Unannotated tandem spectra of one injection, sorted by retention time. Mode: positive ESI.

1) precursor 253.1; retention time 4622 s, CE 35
150.9 (100), 152.0 (96), 236.1 (70), 239.1 (58), 205.9 (33), 226.1 (32), 208.0 (21), 218.0 (14), 168.0 (13), 127.9 (13)

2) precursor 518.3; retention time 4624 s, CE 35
184.0 (100), 500.4 (61)

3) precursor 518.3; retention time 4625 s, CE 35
184.0 (100), 501.3 (73), 185.0 (25), 421.3 (2)

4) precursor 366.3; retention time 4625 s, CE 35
307.3 (100), 123.0 (1)

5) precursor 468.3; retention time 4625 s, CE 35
451.3 (100), 184.0 (39), 450.4 (18), 185.1 (10), 460.2 (1)

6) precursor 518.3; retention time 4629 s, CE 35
184.0 (100), 500.3 (57)

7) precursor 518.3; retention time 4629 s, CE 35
184.0 (100), 501.4 (58), 185.1 (22), 500.6 (13), 421.4 (2)

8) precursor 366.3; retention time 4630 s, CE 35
307.3 (100), 348.3 (1), 123.0 (1)

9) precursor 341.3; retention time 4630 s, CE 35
325.2 (100), 307.3 (3), 269.2 (2), 247.2 (1)

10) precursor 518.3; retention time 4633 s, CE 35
184.0 (100), 500.3 (60)

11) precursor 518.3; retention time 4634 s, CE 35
184.0 (100), 501.3 (78), 185.0 (24), 421.4 (3), 509.9 (1)

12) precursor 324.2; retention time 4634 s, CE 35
268.1 (100), 212.0 (3), 306.3 (1)

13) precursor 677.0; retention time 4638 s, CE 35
658.5 (100), 659.3 (52), 666.9 (31), 640.2 (23), 630.3 (21), 482.2 (20), 327.4 (18), 579.3 (17), 423.5 (14), 549.7 (14)

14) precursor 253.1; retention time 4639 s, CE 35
236.0 (100), 152.0 (88), 151.0 (80), 226.0 (39), 218.0 (34), 206.0 (26), 237.1 (18), 239.1 (16), 128.0 (14), 129.9 (13)

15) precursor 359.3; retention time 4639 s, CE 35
341.2 (100), 251.1 (9), 342.4 (8), 323.2 (7), 265.2 (4), 313.4 (3), 316.9 (3), 316.0 (3), 233.3 (2), 339.2 (2)

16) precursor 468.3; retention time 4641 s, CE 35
450.3 (100), 184.1 (40)

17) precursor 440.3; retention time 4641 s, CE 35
299.2 (100), 319.3 (55), 422.2 (51), 318.3 (46), 320.5 (19), 379.1 (6), 421.4 (5), 395.3 (4), 293.0 (4), 431.2 (4)

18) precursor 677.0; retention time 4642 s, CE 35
658.4 (100), 659.2 (45), 630.5 (25), 538.5 (24), 631.6 (23), 579.5 (23), 619.3 (21), 640.8 (20), 503.2 (19), 573.3 (18)

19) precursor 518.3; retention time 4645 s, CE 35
502.4 (100), 184.0 (30), 185.1 (13), 186.1 (7), 335.3 (7), 501.3 (6), 500.3 (4), 422.3 (1), 503.6 (1)

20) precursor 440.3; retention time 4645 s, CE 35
299.2 (100), 319.4 (62), 422.1 (47), 318.4 (37), 320.4 (10), 423.1 (6), 384.0 (5), 399.2 (5), 338.2 (4), 292.9 (4)

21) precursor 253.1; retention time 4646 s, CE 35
236.1 (100), 152.0 (97), 150.9 (88), 206.0 (47), 239.1 (30), 226.1 (23), 237.2 (22), 217.9 (21), 208.1 (20), 129.9 (18)

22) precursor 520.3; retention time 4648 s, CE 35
502.4 (100), 184.0 (23), 185.0 (10), 501.3 (8), 186.1 (7), 335.4 (6), 500.4 (3)

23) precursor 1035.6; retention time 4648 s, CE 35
518.4 (100), 500.4 (30), 621.3 (8), 532.4 (5), 701.4 (1), 1017.4 (1)

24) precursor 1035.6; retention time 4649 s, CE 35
518.3 (100), 519.3 (37), 500.3 (28), 501.4 (12), 621.3 (9), 532.3 (7), 622.3 (5), 533.4 (4), 441.3 (2), 977.4 (1)

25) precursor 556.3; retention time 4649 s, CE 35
497.2 (100), 384.2 (6), 538.4 (5), 547.3 (4), 526.3 (3), 258.5 (3), 463.1 (2), 539.2 (2), 377.3 (2), 478.2 (2)

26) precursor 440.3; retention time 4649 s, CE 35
299.3 (100), 422.2 (65), 319.5 (56), 318.4 (41), 320.3 (17), 394.2 (9), 204.2 (8), 421.6 (8), 378.7 (6), 338.1 (5)

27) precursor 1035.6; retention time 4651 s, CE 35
518.3 (100), 500.4 (34), 621.3 (10), 532.4 (6), 976.6 (2)

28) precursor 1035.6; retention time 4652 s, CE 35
518.3 (100), 500.4 (34), 519.4 (10), 621.3 (9), 532.4 (7), 501.3 (4), 976.5 (2)

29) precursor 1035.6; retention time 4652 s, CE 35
519.3 (100), 518.3 (80), 501.3 (32), 520.3 (30), 500.3 (29), 622.2 (11), 502.4 (9), 533.3 (8), 621.3 (6), 532.3 (5)

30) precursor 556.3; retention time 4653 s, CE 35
497.1 (100), 537.4 (10), 386.8 (5), 385.0 (4), 367.4 (4), 527.1 (3), 467.3 (2), 341.2 (2), 343.8 (2), 441.4 (2)

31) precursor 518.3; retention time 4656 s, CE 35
500.3 (100), 184.0 (35), 500.9 (1)

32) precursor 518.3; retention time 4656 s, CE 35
501.4 (100), 184.0 (39), 500.6 (30), 185.0 (7)

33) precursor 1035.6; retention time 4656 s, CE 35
518.3 (100), 500.3 (38), 621.3 (8), 532.4 (6), 976.6 (2), 441.2 (1)

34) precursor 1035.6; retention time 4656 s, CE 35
518.3 (100), 500.4 (33), 519.3 (14), 621.2 (10), 532.3 (8), 501.4 (5), 622.2 (3), 533.4 (1)

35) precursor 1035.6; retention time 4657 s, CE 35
519.4 (100), 518.3 (86), 501.3 (34), 500.4 (30), 520.3 (24), 622.3 (11), 533.4 (10), 502.3 (9), 621.2 (8), 532.3 (5)

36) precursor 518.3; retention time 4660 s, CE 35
500.3 (100), 184.0 (35)

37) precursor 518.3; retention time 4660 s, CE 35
501.2 (100), 184.0 (29), 185.0 (7)

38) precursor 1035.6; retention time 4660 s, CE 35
518.3 (100), 519.3 (98), 501.3 (37), 500.3 (35), 520.4 (17), 622.2 (13), 621.2 (8), 533.4 (7), 502.4 (6), 532.3 (6)

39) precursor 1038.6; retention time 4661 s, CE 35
519.3 (100), 520.3 (72), 518.3 (54), 501.3 (29), 502.4 (25), 500.3 (19), 521.3 (17), 622.3 (9), 623.3 (8), 533.5 (6)

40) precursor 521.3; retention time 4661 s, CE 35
503.3 (100), 184.0 (14), 336.3 (12), 185.0 (9), 186.0 (9), 501.3 (9), 187.0 (3), 335.3 (2)

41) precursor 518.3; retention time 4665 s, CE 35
500.4 (100), 184.0 (34)

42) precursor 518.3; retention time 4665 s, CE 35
501.4 (100), 500.5 (47), 184.0 (46), 185.0 (7)

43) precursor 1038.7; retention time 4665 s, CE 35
519.3 (100), 520.3 (76), 518.3 (46), 501.3 (34), 502.3 (21), 521.4 (21), 500.3 (14), 503.5 (8), 623.3 (8), 622.2 (8)

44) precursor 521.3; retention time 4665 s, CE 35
503.3 (100), 183.9 (17), 186.0 (12), 185.0 (12), 336.2 (10), 501.3 (8), 335.6 (2), 187.0 (2)

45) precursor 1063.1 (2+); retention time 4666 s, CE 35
1606.5 (100), 1035.4 (51), 1607.5 (49), 1088.5 (44), 1089.3 (44), 1036.4 (27), 518.3 (22), 675.1 (16), 1605.6 (15), 1103.4 (11)

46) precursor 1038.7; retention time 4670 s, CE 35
519.4 (100), 520.3 (85), 518.4 (73), 501.3 (44), 521.4 (31), 502.4 (27), 500.4 (23), 503.5 (13), 622.3 (10), 623.3 (9)

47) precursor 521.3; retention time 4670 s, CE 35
503.3 (100), 336.3 (14), 184.0 (12), 186.1 (10), 185.0 (8), 501.3 (7), 186.9 (3), 335.4 (3)

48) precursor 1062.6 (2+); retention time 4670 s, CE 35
1606.6 (100), 1035.3 (76), 1088.4 (67), 1605.8 (40), 675.1 (26), 1089.4 (24), 518.3 (21), 1547.2 (14), 500.3 (14), 1503.1 (11)

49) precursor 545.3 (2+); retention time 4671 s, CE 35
572.2 (100), 518.3 (45), 500.4 (33), 536.1 (14), 571.5 (13), 573.3 (11), 985.3 (8), 519.4 (7), 501.4 (6), 986.0 (5)

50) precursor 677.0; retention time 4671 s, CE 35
573.2 (100), 658.4 (78), 475.0 (32), 574.1 (25), 598.5 (23), 659.7 (22), 659.0 (22), 617.9 (20), 612.7 (19), 631.2 (18)

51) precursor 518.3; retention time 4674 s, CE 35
502.3 (100), 184.0 (26), 335.2 (18), 501.4 (14), 185.0 (11), 186.0 (8), 500.3 (3)

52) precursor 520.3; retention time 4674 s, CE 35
501.3 (100), 184.0 (30), 502.4 (19), 185.1 (9), 186.0 (1), 335.3 (1)

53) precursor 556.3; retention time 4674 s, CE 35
497.2 (100), 317.3 (12), 278.6 (10), 538.5 (8), 382.9 (5), 500.4 (4), 519.3 (4), 469.3 (3), 309.6 (3), 437.2 (3)

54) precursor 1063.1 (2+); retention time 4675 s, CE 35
1606.4 (100), 1607.6 (22), 518.3 (21), 1089.2 (14), 675.2 (14), 1035.6 (8), 1503.2 (8), 572.3 (7), 500.4 (5), 1090.2 (5)

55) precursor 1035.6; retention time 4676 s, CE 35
518.3 (100), 500.3 (35), 621.2 (10), 532.4 (9), 976.4 (1)

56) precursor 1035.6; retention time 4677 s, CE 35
518.3 (100), 500.3 (30), 519.3 (14), 621.2 (10), 532.3 (6), 501.3 (6), 976.4 (2), 622.3 (2), 441.2 (1), 533.4 (1)

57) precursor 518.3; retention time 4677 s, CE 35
502.3 (100), 335.2 (28), 183.9 (26), 501.5 (16), 185.0 (11), 186.1 (7), 500.4 (5)

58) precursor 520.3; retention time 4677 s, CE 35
501.3 (100), 502.3 (42), 184.0 (34), 185.0 (12), 335.3 (10), 186.0 (3)

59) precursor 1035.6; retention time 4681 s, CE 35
518.3 (100), 500.3 (32), 621.2 (8), 532.4 (6), 976.5 (2), 441.3 (1)

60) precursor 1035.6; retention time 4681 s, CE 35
518.3 (100), 500.4 (35), 519.4 (14), 621.2 (10), 532.4 (7), 501.4 (5), 976.5 (2), 622.3 (1), 533.5 (1)

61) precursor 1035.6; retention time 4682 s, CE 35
519.3 (100), 518.3 (82), 501.3 (33), 520.3 (31), 500.3 (29), 622.2 (11), 502.4 (8), 533.3 (6), 532.4 (5), 621.3 (5)

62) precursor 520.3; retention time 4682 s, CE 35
501.4 (100), 184.0 (32), 502.3 (22), 185.0 (10), 335.3 (4), 186.0 (1)

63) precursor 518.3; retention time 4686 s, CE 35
500.4 (100), 184.1 (40), 501.0 (1)

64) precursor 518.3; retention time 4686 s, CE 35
501.3 (100), 184.0 (35), 500.4 (18), 184.9 (7)

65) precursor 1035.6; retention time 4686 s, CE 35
518.3 (100), 500.4 (32), 621.3 (8), 532.4 (6), 441.2 (1)

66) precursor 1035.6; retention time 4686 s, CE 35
518.3 (100), 500.3 (36), 519.4 (20), 621.2 (10), 532.4 (6), 501.5 (5), 622.3 (2), 976.4 (2), 533.5 (1), 441.2 (1)

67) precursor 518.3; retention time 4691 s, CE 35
500.3 (100), 183.9 (36)

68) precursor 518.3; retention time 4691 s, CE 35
501.3 (100), 500.4 (81), 184.0 (59), 185.0 (8), 258.2 (1)

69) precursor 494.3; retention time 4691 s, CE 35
184.0 (100), 476.3 (54)

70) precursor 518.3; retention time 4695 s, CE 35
500.4 (100), 184.0 (36)

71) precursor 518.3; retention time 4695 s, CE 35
501.3 (100), 500.3 (44), 183.9 (41), 185.0 (9), 421.3 (2)

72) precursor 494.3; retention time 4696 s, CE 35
184.0 (100), 476.3 (51)

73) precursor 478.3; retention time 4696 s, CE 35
337.2 (100), 460.3 (5)

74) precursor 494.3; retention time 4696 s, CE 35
184.0 (100), 477.4 (70), 185.1 (21), 476.3 (7)

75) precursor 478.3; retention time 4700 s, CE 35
337.2 (100), 460.2 (4)

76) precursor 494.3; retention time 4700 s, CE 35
184.0 (100), 476.3 (61)

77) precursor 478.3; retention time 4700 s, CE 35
338.2 (100), 337.3 (18), 461.3 (5), 460.5 (1)

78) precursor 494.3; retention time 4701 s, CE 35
184.0 (100), 477.4 (59), 185.1 (25), 476.4 (13)

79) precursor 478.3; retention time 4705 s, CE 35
337.3 (100), 460.2 (4)

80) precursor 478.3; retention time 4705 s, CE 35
337.3 (100), 338.2 (86), 460.2 (5), 461.2 (4)

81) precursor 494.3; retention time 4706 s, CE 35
184.0 (100), 477.3 (67), 185.1 (27), 476.3 (11), 445.9 (1)

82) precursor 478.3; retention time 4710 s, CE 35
338.3 (100), 337.3 (39), 461.2 (5), 460.1 (1)

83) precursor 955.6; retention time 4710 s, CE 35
478.2 (100), 337.3 (58), 460.3 (3), 937.1 (2), 777.8 (2), 910.9 (2), 695.9 (1), 849.0 (1), 935.9 (1), 879.9 (1)

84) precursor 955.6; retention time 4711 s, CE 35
478.1 (100), 337.4 (77), 479.1 (50), 937.7 (22), 695.4 (16), 938.6 (12), 338.1 (6), 713.8 (4), 427.6 (4), 936.6 (3)

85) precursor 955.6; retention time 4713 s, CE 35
478.1 (100), 337.4 (53), 695.4 (2), 912.1 (2), 670.3 (1), 817.8 (1)

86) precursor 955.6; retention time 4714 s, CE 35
478.1 (100), 337.2 (56), 479.1 (32), 338.3 (16), 695.5 (10), 937.2 (7), 938.4 (4), 696.5 (3), 471.1 (3), 566.7 (2)

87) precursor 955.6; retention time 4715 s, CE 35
479.2 (100), 478.1 (93), 480.2 (64), 337.3 (42), 338.3 (26), 939.5 (16), 339.3 (14), 696.8 (14), 718.5 (9), 502.3 (9)

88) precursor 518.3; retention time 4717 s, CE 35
500.3 (100), 184.0 (38)

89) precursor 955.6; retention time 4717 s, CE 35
478.2 (100), 337.3 (66), 793.6 (2), 695.9 (2), 894.2 (1)

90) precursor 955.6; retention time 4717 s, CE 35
478.1 (100), 337.4 (51), 479.1 (16), 696.2 (7), 338.4 (7), 794.6 (6), 508.5 (4), 937.2 (4), 938.7 (3), 713.5 (3)

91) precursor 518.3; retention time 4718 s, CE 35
501.4 (100), 184.0 (43), 500.3 (29), 185.1 (7)

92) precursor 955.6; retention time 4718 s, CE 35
479.1 (100), 478.1 (68), 480.1 (58), 337.2 (51), 338.4 (32), 339.3 (29), 473.1 (26), 455.2 (19), 615.3 (17), 697.5 (16)

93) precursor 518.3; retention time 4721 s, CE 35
500.3 (100), 183.9 (37), 258.0 (1)

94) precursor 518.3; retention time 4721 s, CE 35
501.3 (100), 184.0 (37), 185.0 (8), 421.3 (1)

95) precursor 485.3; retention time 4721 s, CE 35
466.9 (100), 467.6 (45), 269.5 (40), 476.9 (32), 449.2 (25), 349.4 (25), 440.7 (24), 376.9 (24), 198.2 (22), 277.0 (21)

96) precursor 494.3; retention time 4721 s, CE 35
184.0 (100), 476.4 (60), 463.9 (2), 461.9 (1)

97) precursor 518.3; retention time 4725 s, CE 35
500.3 (100), 184.0 (37)

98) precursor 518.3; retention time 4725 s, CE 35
501.3 (100), 184.0 (43), 500.6 (24), 185.0 (8)

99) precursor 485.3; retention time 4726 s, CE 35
466.9 (100), 449.4 (48), 313.4 (15), 476.4 (9), 454.1 (6), 432.2 (5), 404.8 (5), 314.2 (4), 398.8 (4), 355.4 (3)

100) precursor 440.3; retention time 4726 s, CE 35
422.1 (100), 299.3 (79), 378.9 (12), 319.2 (3), 205.9 (3), 204.1 (3), 410.2 (3), 423.3 (2), 411.0 (2), 205.0 (2)

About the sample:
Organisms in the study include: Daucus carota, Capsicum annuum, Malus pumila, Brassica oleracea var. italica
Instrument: LTQ-FT (Thermo Fisher Scientific)
Sample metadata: organism: Brassica oleracea var. italica; tissue: stalk and floret; isolate: KDRI2022_SE62_KP002
Title: LC-MS analysis of 15 vegetables and fruits
